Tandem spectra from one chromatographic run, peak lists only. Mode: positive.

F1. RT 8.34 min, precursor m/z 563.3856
#mz	Int. %
57.061	11.16
139.149	12.21
165.165	11.58
188.154	10.53
243.190	10.74
282.269	10.31
432.914	11.37
561.405	11.37
561.454	11.16
563.378	100.00

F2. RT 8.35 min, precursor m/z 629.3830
#mz	Int. %
95.086	65.22
133.084	66.65
150.092	65.22
163.153	88.37
200.871	65.22
241.124	68.09
341.361	71.00
603.883	68.09
605.053	100.00
627.882	68.09

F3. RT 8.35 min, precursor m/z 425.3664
#mz	Int. %
230.066	26.03
332.328	30.62
333.224	23.97
350.392	26.03
377.234	30.62
389.439	29.08
393.280	50.00
407.289	29.59
407.295	32.64
423.321	100.00

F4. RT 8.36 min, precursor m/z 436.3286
#mz	Int. %
152.970	20.36
184.889	21.09
307.370	22.54
337.946	21.09
365.227	23.63
380.259	100.00
381.257	40.36
406.272	45.83
420.286	38.91
421.293	30.54

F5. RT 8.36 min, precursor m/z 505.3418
#mz	Int. %
134.096	16.96
178.175	19.37
184.888	20.41
222.089	16.96
281.039	19.73
285.797	16.96
463.280	16.96
502.370	19.03
503.409	16.61
505.335	100.00

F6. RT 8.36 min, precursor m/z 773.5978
#mz	Int. %
203.145	37.89
219.173	100.00
226.954	27.86
305.190	25.10
340.997	25.10
355.076	28.77
511.358	26.94
532.344	26.03
568.361	25.58
771.522	43.37

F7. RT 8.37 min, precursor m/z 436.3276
#mz	Int. %
324.191	23.51
351.219	47.30
352.222	23.03
364.223	34.23
380.258	63.57
381.263	28.07
406.272	28.71
420.286	100.00
421.292	33.11
422.294	15.14

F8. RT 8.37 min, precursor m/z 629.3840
#mz	Int. %
196.085	74.58
226.952	80.94
233.073	74.58
273.128	77.76
355.067	85.70
368.980	100.00
494.265	72.99
552.296	82.53
583.602	95.23
627.464	93.65

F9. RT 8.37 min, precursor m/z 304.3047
#mz	Int. %
91.055	61.77
132.073	16.72
158.101	17.75
161.153	15.36
171.100	16.04
172.107	15.36
212.236	100.00
287.154	15.36
302.279	15.36
304.300	18.77

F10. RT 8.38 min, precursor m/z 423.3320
#mz	Int. %
115.155	18.06
184.893	22.26
251.150	18.38
365.246	23.87
390.759	18.06
391.261	41.59
393.278	59.01
407.293	100.00
408.301	28.37
409.293	20.32

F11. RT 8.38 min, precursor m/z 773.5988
#mz	Int. %
144.077	21.64
163.106	35.45
219.177	100.00
220.177	21.26
242.148	24.62
267.038	21.64
355.072	26.49
609.437	23.51
634.943	22.39
696.424	23.51

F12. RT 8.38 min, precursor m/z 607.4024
#mz	Int. %
167.058	66.89
239.096	66.89
281.050	56.74
355.069	70.26
383.132	75.00
400.982	70.95
419.005	51.37
495.264	100.00
551.334	66.21
552.328	52.05

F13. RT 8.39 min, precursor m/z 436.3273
#mz	Int. %
324.204	6.49
351.223	6.62
352.229	5.41
380.259	27.66
381.260	5.85
406.270	5.34
420.289	15.39
421.284	7.70
422.300	4.77
436.321	100.00

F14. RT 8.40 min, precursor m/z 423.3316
#mz	Int. %
132.121	40.00
161.075	40.81
210.206	40.00
212.095	42.40
243.845	42.40
250.176	40.81
347.904	39.19
353.222	40.00
407.291	100.00
420.219	41.59

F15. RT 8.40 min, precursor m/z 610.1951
#mz	Int. %
149.047	74.85
222.087	42.63
239.090	66.11
266.997	75.98
285.008	78.71
299.062	58.45
355.068	100.00
356.075	96.73
607.392	45.90
607.877	44.80

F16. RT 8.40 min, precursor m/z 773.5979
#mz	Int. %
80.083	9.56
111.047	10.96
125.844	11.35
163.120	12.55
219.173	100.00
305.182	14.34
439.272	9.76
453.280	9.96
553.330	10.75
660.435	10.96

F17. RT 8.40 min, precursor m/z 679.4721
#mz	Int. %
123.103	36.04
194.097	16.50
225.892	16.16
285.107	18.86
495.250	22.56
581.378	20.20
621.425	16.83
675.458	21.22
677.453	26.93
679.463	100.00

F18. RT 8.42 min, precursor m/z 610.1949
#mz	Int. %
147.064	62.99
167.053	49.51
221.083	100.00
225.042	45.51
239.093	85.01
268.992	56.49
285.011	85.01
355.067	74.51
356.072	96.00
357.065	56.01

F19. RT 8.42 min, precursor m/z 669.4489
#mz	Int. %
111.082	52.78
129.986	51.68
226.939	62.65
226.956	50.57
252.872	52.78
311.289	100.00
312.313	63.76
333.127	48.36
629.366	67.07
633.400	58.27

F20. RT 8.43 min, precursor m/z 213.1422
#mz	Int. %
84.019	30.40
131.082	37.16
155.058	30.40
155.075	34.45
156.067	35.82
156.083	85.16
158.103	37.84
171.099	100.00
183.093	93.90
184.096	32.42

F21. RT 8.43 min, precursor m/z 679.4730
#mz	Int. %
105.048	29.88
147.112	36.38
158.968	29.23
216.916	30.52
233.052	29.23
371.827	29.23
563.404	29.88
676.371	42.21
676.496	33.13
677.448	100.00

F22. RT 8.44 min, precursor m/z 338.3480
#mz	Int. %
65.991	68.41
96.083	68.41
107.087	72.36
121.105	100.00
125.127	80.27
144.077	76.32
153.129	73.68
167.112	86.87
170.160	75.00
196.113	73.68

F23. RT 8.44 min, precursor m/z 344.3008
#mz	Int. %
174.092	21.38
230.157	46.55
232.154	19.08
244.178	23.66
314.248	45.43
315.236	19.08
327.131	19.47
328.176	21.75
328.264	100.00
329.270	51.15

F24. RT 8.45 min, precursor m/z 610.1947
#mz	Int. %
149.043	32.06
239.091	39.23
267.000	35.08
281.054	57.71
285.008	68.21
299.062	74.32
355.069	100.00
356.069	58.84
357.071	32.06
400.983	45.58

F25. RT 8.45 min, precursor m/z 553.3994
#mz	Int. %
115.960	36.00
129.996	35.19
180.896	39.21
208.034	43.18
298.342	42.39
311.137	34.40
351.053	38.39
551.364	65.60
551.411	100.00
551.627	48.00

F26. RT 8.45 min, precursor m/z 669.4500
#mz	Int. %
59.898	80.63
120.085	87.11
133.093	100.00
145.099	87.11
199.112	85.44
210.756	74.15
225.044	80.63
284.000	75.82
413.273	100.00
459.097	80.63

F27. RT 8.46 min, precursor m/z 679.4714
#mz	Int. %
158.961	50.51
204.063	57.89
271.162	46.33
417.223	74.73
487.331	45.27
567.330	45.27
624.392	51.56
663.391	48.44
677.066	54.73
677.456	100.00

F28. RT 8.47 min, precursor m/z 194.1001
#mz	Int. %
92.047	16.85
116.926	17.20
141.073	18.27
150.128	19.36
152.060	41.94
153.064	16.85
179.068	22.22
179.088	18.99
191.087	17.20
194.098	100.00

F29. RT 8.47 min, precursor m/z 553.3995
#mz	Int. %
136.111	75.41
158.978	95.68
195.111	73.96
218.079	85.55
227.151	81.18
466.251	81.18
514.376	84.09
551.358	100.00
551.401	89.91
551.628	89.91

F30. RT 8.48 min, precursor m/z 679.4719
#mz	Int. %
140.155	25.61
162.127	32.01
164.113	23.60
341.016	20.00
456.198	21.20
567.335	21.59
677.453	41.21
677.484	23.60
677.948	22.00
679.463	100.00

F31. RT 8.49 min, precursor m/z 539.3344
#mz	Int. %
135.121	7.22
231.052	7.49
416.406	6.95
441.214	32.50
442.217	17.38
497.276	100.00
498.281	22.60
499.289	13.77
537.394	8.15
539.330	9.63

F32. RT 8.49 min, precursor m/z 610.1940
#mz	Int. %
147.066	34.84
149.045	51.51
221.086	41.28
266.998	61.57
281.051	56.45
285.014	60.60
299.062	54.93
355.069	100.00
356.073	43.75
400.985	36.55

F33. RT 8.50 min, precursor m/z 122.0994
#mz	Int. %
55.080	21.22
105.951	16.97
106.067	100.00
107.076	31.52
108.074	20.00
109.999	7.88
122.096	61.82

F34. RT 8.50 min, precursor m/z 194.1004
#mz	Int. %
109.915	57.85
121.042	51.99
127.057	86.33
152.061	100.00
153.070	100.00
165.069	54.92
166.059	50.00
166.080	54.92
167.087	56.87
179.066	74.55

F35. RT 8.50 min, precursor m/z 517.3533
#mz	Int. %
118.910	15.98
180.184	16.86
243.215	17.16
251.044	100.00
308.110	19.82
330.017	15.98
363.172	33.13
448.308	15.69
514.388	26.34
515.358	22.19

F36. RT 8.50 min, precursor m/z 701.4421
#mz	Int. %
152.105	18.08
174.102	21.03
188.111	19.19
249.151	18.82
304.146	25.83
330.198	21.77
332.154	19.19
388.293	20.30
497.298	20.30
701.432	100.00

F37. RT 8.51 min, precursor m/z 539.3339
#mz	Int. %
129.996	12.74
233.919	12.50
441.220	29.66
442.209	14.22
450.307	13.72
453.015	13.48
497.281	100.00
498.282	18.63
519.669	12.50
539.327	18.38

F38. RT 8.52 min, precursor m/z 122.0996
#mz	Int. %
92.052	17.77
106.068	55.13
107.072	100.00
108.075	32.89
120.085	32.45
122.097	38.67

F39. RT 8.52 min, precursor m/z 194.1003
#mz	Int. %
85.943	31.57
95.884	25.83
128.063	27.27
151.049	23.45
152.060	64.11
165.073	40.67
166.068	48.80
178.065	37.33
181.084	39.23
194.098	100.00

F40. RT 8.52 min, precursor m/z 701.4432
#mz	Int. %
124.138	88.76
129.991	63.38
158.967	69.03
217.128	71.82
226.953	100.00
457.273	88.76
493.320	90.13
495.289	73.25
497.351	66.23
511.417	66.23

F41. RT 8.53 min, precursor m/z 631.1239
#mz	Int. %
122.067	58.94
146.040	48.41
149.099	53.66
225.053	47.36
226.957	100.00
265.201	45.26
585.415	51.56
586.362	49.46
626.413	47.36
628.870	45.26

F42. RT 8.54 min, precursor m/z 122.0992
#mz	Int. %
61.088	8.18
92.049	21.36
93.054	17.72
106.007	24.10
106.065	65.92
107.072	100.00
107.969	20.46
108.077	40.45
120.081	44.09
122.096	44.09

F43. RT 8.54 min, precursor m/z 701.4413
#mz	Int. %
190.117	53.18
226.951	100.00
286.811	52.13
292.679	58.48
350.158	58.48
413.350	59.57
453.803	58.48
479.260	85.12
509.372	56.40
625.383	58.48

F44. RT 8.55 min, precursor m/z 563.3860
#mz	Int. %
158.964	37.59
174.116	35.45
175.126	31.20
278.769	29.78
283.163	31.91
489.315	29.78
502.951	39.00
504.380	43.98
547.449	41.14
561.396	100.00

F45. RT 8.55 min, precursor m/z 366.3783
#mz	Int. %
120.089	22.22
122.005	26.22
126.088	24.89
154.157	35.11
198.119	21.34
203.168	21.78
234.230	29.32
242.186	22.67
281.003	21.34
284.294	100.00

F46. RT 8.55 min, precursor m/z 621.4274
#mz	Int. %
214.966	13.72
226.938	16.47
240.961	13.72
311.288	13.72
313.173	14.03
340.370	13.72
348.165	14.64
418.118	17.38
619.407	35.06
621.424	100.00

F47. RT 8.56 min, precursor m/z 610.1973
#mz	Int. %
149.046	57.03
267.000	41.92
267.996	44.02
281.057	51.03
282.050	42.70
299.061	50.00
355.069	71.63
356.076	50.24
401.995	41.92
608.422	100.00

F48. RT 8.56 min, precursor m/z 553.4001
#mz	Int. %
130.009	42.31
149.133	46.92
203.188	53.08
278.098	43.85
298.356	43.85
313.179	100.00
550.645	55.37
551.380	75.39
551.639	98.44
553.392	56.15

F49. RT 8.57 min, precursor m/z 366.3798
#mz	Int. %
121.064	26.00
158.096	26.59
158.151	24.85
165.148	24.28
171.106	24.85
242.239	30.05
245.115	24.85
284.294	100.00
350.192	24.85
366.376	41.04

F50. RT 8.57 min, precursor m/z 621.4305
#mz	Int. %
129.993	78.99
146.098	80.75
175.155	100.00
222.947	80.75
242.099	100.00
370.317	89.49
410.341	93.02
551.428	100.00
619.392	98.24
619.465	82.44

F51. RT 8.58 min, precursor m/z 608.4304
#mz	Int. %
147.067	54.25
149.043	100.00
221.088	65.81
266.998	59.76
281.051	95.11
285.005	51.20
299.060	97.55
355.073	92.05
356.068	53.03
605.412	73.76

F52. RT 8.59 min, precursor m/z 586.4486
#mz	Int. %
250.065	22.58
306.119	21.51
307.125	19.36
362.183	34.67
363.191	19.36
418.250	65.87
441.202	13.17
474.312	100.00
475.312	26.61
531.375	20.43

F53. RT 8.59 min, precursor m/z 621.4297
#mz	Int. %
189.928	11.65
247.051	9.75
315.183	9.32
340.363	10.60
505.060	12.71
585.375	11.65
618.340	9.53
618.421	11.23
619.420	36.65
621.422	100.00

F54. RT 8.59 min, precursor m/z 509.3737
#mz	Int. %
148.005	45.04
163.153	51.66
231.784	45.04
289.795	54.93
440.341	45.04
460.937	51.66
491.390	49.44
505.330	56.05
507.327	100.00
509.368	61.52

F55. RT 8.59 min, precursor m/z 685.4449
#mz	Int. %
160.866	63.15
183.100	73.71
402.756	64.49
414.654	59.21
497.435	68.43
530.379	59.21
579.342	56.57
633.341	60.56
647.438	57.92
683.436	100.00

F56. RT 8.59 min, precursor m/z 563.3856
#mz	Int. %
109.103	8.25
158.962	13.62
226.950	15.36
265.950	9.59
270.219	8.83
289.162	8.45
365.743	9.02
559.392	8.64
561.382	17.47
563.377	100.00

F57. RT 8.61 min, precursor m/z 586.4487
#mz	Int. %
147.122	13.95
148.120	13.20
250.059	18.41
362.188	56.45
363.190	19.32
418.248	66.89
474.307	100.00
475.313	47.53
530.379	52.93
531.375	19.32

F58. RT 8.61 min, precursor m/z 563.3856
#mz	Int. %
180.914	51.67
210.108	50.55
226.952	50.55
279.973	55.04
344.822	58.41
506.236	58.41
517.289	61.81
561.360	79.78
561.401	100.00
561.504	78.63

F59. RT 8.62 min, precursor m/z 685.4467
#mz	Int. %
147.067	65.72
341.026	71.42
474.315	97.09
501.384	71.42
589.396	84.26
636.128	65.72
648.374	75.70
679.459	87.11
682.810	71.42
683.432	100.00

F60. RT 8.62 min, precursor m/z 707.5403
#mz	Int. %
122.096	100.00
123.101	14.16
362.178	20.25
418.246	22.40
474.313	30.64
530.380	18.27
586.437	19.18
704.509	25.10
705.475	17.20
705.511	14.70

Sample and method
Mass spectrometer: maXis
Study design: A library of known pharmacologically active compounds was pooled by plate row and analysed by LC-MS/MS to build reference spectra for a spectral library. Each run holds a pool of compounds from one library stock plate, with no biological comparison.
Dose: 10 µM
Run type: standard
Extract: methanol
Data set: NIH Pharmacologically Active Library
